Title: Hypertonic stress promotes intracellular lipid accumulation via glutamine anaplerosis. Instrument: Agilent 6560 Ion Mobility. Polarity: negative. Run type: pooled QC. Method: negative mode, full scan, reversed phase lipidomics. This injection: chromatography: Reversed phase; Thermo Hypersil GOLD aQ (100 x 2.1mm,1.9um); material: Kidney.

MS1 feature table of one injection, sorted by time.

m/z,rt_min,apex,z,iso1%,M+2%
419.0137,9.36,1.2e4,-,-,-
273.0140,9.36,1.1e4,-,-,-
162.9825,9.36,1.1e4,-,-,-
243.0045,9.36,9.6e3,-,-,-
255.0037,9.36,9.5e3,-,-,-
303.0026,9.36,9.4e3,-,-,-
562.3868,9.38,1.5e4,1,38,-
224.9982,9.38,1.2e4,-,-,-
349.0061,9.38,1.2e4,-,-,-
244.9980,9.38,1.2e4,-,-,-
361.0089,9.38,1.2e4,-,-,-
499.0185,9.38,1.1e4,-,-,-
212.9979,9.38,8.9e3,-,-,-
241.0070,9.39,1.3e4,-,-,-
209.0029,9.39,1.3e4,-,-,-
276.9965,9.39,1.2e4,-,-,-
230.9973,9.39,1.2e4,-,-,-
393.0110,9.39,1.0e4,-,-,-
205.0069,9.39,8.1e3,-,-,-
207.0043,9.39,7.9e3,-,-,-
431.0130,9.41,1.2e4,-,-,-
335.0046,9.41,1.1e4,-,-,-
281.0004,9.43,1.5e4,-,-,-
389.0093,9.43,1.2e4,-,-,-
385.0103,9.43,1.2e4,-,-,-
353.0080,9.43,1.1e4,-,-,-
231.0035,9.43,9.7e3,-,-,-
836.5637,9.43,9.3e3,1,55,-
629.0304,9.44,1.1e4,-,-,-
407.0107,9.44,9.3e3,-,-,-
222.9984,9.44,9.0e3,-,-,-
311.0051,9.44,8.5e3,-,-,-
218.9982,9.44,8.4e3,-,-,-
229.0077,9.44,8.0e3,-,-,-
299.0006,9.46,1.2e4,-,-,-
254.9874,9.46,1.2e4,-,-,-
820.5684,9.46,1.0e4,1,60,-
267.0012,9.46,1.0e4,-,-,-
199.0000,9.46,7.9e3,-,-,-
533.0227,9.48,1.1e4,-,-,-
